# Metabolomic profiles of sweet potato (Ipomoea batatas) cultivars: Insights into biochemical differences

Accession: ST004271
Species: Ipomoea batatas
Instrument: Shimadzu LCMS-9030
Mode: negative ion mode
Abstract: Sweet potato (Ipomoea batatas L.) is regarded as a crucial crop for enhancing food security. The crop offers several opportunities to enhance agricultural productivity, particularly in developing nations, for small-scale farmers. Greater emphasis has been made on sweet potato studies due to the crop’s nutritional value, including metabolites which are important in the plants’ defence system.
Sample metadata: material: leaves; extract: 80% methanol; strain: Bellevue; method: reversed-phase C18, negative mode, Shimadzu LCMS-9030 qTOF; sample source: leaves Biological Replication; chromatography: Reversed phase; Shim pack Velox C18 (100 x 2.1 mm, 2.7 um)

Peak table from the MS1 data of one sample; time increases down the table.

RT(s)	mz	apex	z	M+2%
120	344.0996	1.2e3	-	-
121	319.0828	1.7e3	-	-
121	403.0639	8.4e2	-	-
121	579.1522	1.1e3	-	-
122	343.1030	8.5e2	-	-
122	326.0521	9.4e2	-	-
123	289.1854	8.4e2	-	-
124	339.1302	1.1e3	-	-
125	405.0594	1.3e3	-	-
125	330.0916	9.0e2	-	-
129	177.0191	9.3e2	-	-
129	369.1918	9.0e2	-	-
129	340.0760	9.6e2	-	-
130	369.1815	1.1e3	-	-
132	369.1942	8.9e2	-	-
132	305.0672	1.1e3	-	-
133	495.1153	1.1e3	-	-
134	727.1957	1.8e3	1	-
134	411.0489	8.3e2	-	-
136	375.0704	2.1e3	-	-
136	403.1614	1.2e3	-	-
136	421.0752	1.0e3	-	-
136	708.1878	9.2e2	-	-
137	453.0394	8.7e2	-	-
138	467.0558	1.3e3	-	-
138	723.1796	9.6e2	-	-
138	438.0739	1.7e3	-	-
138	208.0543	1.1e3	-	-
138	355.0940	1.0e3	-	-
139	285.0440	2.2e3	-	-
139	415.0889	8.4e2	-	-
139	655.1357	8.7e2	-	-
139	207.0051	9.0e2	-	-
139	739.1750	2.1e3	1	-
139	427.0419	1.9e3	-	-
140	459.0526	1.5e3	-	-
140	761.1564	1.2e3	-	-
140	120.9961	1.4e3	-	-
140	468.0010	1.3e3	-	-
140	179.0352	8.3e2	-	-
140	371.0892	2.0e3	-	-
140	307.0259	1.0e3	-	-
141	391.0652	2.4e3	1	-
142	369.1921	1.3e3	-	-
142	429.0396	8.5e2	-	-
143	367.0649	1.4e3	-	-
144	399.0403	1.2e3	-	-
144	392.0766	8.8e2	-	-
145	299.0775	2.3e3	1	-
147	343.0958	8.9e2	-	-
148	527.1403	1.1e3	-	-
149	365.0648	1.2e3	-	-
149	342.0886	1.9e3	-	-
149	329.0880	1.2e3	-	-
150	153.0190	9.7e2	-	-
150	332.0591	1.3e3	-	-
150	501.0812	8.4e2	-	-
150	175.0611	2.5e3	-	-
152	541.1161	8.5e2	-	-
154	399.0941	1.4e3	-	-
160	126.9046	1.3e3	-	-
161	863.1857	1.7e3	-	-
161	803.2271	1.4e3	-	-
162	174.9559	8.6e2	-	-
163	417.1044	3.4e3	1	-
164	451.1254	1.6e3	-	-
169	325.0932	2.3e3	-	-
169	411.0913	1.6e3	1	-
169	353.1462	9.5e2	-	-
170	641.1522	1.0e3	-	-
170	540.1211	1.2e3	-	-
170	566.1380	1.2e3	-	-
170	541.1163	1.7e3	1	-
170	357.1196	1.6e3	-	-
171	485.1305	2.2e3	-	-
171	571.1289	1.1e3	-	-
171	525.1238	1.3e3	-	-
172	369.0291	2.1e3	-	-
173	484.1042	1.9e3	-	-
173	409.0756	1.8e3	-	-
173	191.0190	9.5e2	-	-
173	180.0381	3.2e3	-	-
175	443.0583	1.6e3	-	-
175	697.1961	9.5e2	-	-
175	353.1999	1.8e3	-	-
176	413.0439	1.0e3	-	-
176	353.8444	9.0e2	-	-
176	391.0446	1.0e3	-	-
176	407.0079	1.2e3	-	-
176	353.4073	1.1e3	-	-
176	473.0404	1.4e3	-	-
176	453.0125	1.3e3	-	-
177	411.0472	2.4e3	-	-
177	353.3882	1.4e3	-	-
177	586.0425	1.2e3	-	-
177	452.0058	1.6e3	-	-
177	353.2201	3.6e3	-	-
177	353.0047	1.2e3	-	-
177	353.3033	9.6e2	-	-
177	707.6535	1.0e3	-	-
177	708.9874	8.9e2	-	-
177	376.0736	1.8e3	-	-
177	353.9517	9.0e2	-	-
178	708.1254	8.8e2	-	-
178	707.9010	1.5e3	-	-
178	353.7407	1.1e3	-	-
178	353.8947	1.1e3	-	-
178	707.6767	9.9e2	-	-
178	707.9715	1.4e3	-	-
179	353.4294	1.0e3	-	-
179	515.1415	2.3e3	-	-
179	353.6796	1.6e3	-	-
179	191.1386	1.2e3	-	-
179	717.1662	1.1e3	-	-
179	707.8006	1.2e3	-	-
179	729.3434	1.2e3	-	-
179	709.0288	1.0e3	-	-
180	707.3475	3.4e3	-	-
180	707.7558	1.1e3	-	-
180	708.4484	1.0e3	-	-
180	353.7877	9.6e2	-	-
180	709.0548	1.3e3	-	-
180	707.5058	8.8e2	-	-
180	695.1848	3.2e3	-	-
180	708.3229	2.4e3	-	-
180	707.8278	9.0e2	-	-
181	353.7231	1.9e3	-	-
181	353.6571	1.5e3	-	-
181	556.5923	9.0e2	-	-
181	707.4674	2.1e3	-	-
181	709.3068	1.1e3	-	-
181	465.0739	1.1e3	-	-
181	708.9378	2.0e3	-	-
181	353.5961	1.3e3	-	-
181	707.6449	8.6e2	3	-
181	353.7918	1.2e3	-	-
181	353.8291	1.0e3	-	-
182	708.0972	1.6e3	-	-
182	707.4422	1.2e3	-	-
182	707.9325	1.2e3	2	-
182	707.6133	1.4e3	-	-
182	353.0197	3.0e3	-	-
182	696.1885	1.2e3	-	-
182	707.6733	1.0e3	-	-
182	353.6510	1.0e3	-	-
182	707.5517	9.8e2	-	-
182	708.7016	9.1e2	-	-
182	709.0256	2.3e3	1	-
182	353.9506	1.7e3	-	-
182	190.9920	1.7e3	-	-
182	437.0435	1.2e3	-	-
182	708.0631	9.8e2	-	-
183	354.4330	1.4e3	-	-
183	353.9875	1.2e3	-	-
183	707.8203	1.7e3	2	-
183	531.1153	1.2e3	-	-
183	353.6636	8.8e2	-	-
183	707.4783	3.0e3	-	-
183	707.9646	1.7e3	-	-
183	353.6789	1.5e3	-	-
183	708.6681	1.3e3	-	-
184	191.1364	1.4e3	-	-
184	708.3278	2.8e3	-	-
184	707.4925	9.7e2	-	-
185	353.7248	1.5e3	-	-
185	708.7072	1.1e3	-	-
185	729.3283	2.4e3	-	-
185	707.6100	1.6e3	3	-
185	707.8282	1.4e3	-	-
185	707.9850	1.6e3	-	-
185	708.3956	2.6e3	-	-
185	707.4329	1.2e3	-	-
186	389.0648	1.3e3	-	-
186	709.3326	1.7e3	-	-
186	708.4448	1.3e3	-	-
186	353.6788	1.0e3	-	-
186	730.3155	8.6e2	-	-
186	708.0371	1.9e3	-	-
186	723.1249	1.2e3	-	-
186	191.1492	1.1e3	-	-
186	353.6220	1.1e3	-	-
186	707.5821	1.8e3	-	-
186	353.5988	2.1e3	-	-
186	859.2437	1.8e3	-	-
187	709.5355	1.0e3	-	-
187	353.6371	1.2e3	-	-
187	353.2776	9.2e2	-	-
187	353.0169	3.7e3	-	-
187	354.3661	1.6e3	-	-
187	354.3258	1.5e3	-	-
187	355.2305	8.4e2	-	-
188	708.9921	2.1e3	-	-
188	710.1224	1.2e3	-	-
188	744.6316	9.9e2	-	-
188	353.4010	9.2e2	-	-
188	722.1673	8.4e2	-	-
188	709.3068	1.4e3	1	-
188	354.5137	1.3e3	-	-
188	443.0838	1.9e3	-	-
188	354.4333	1.5e3	-	-
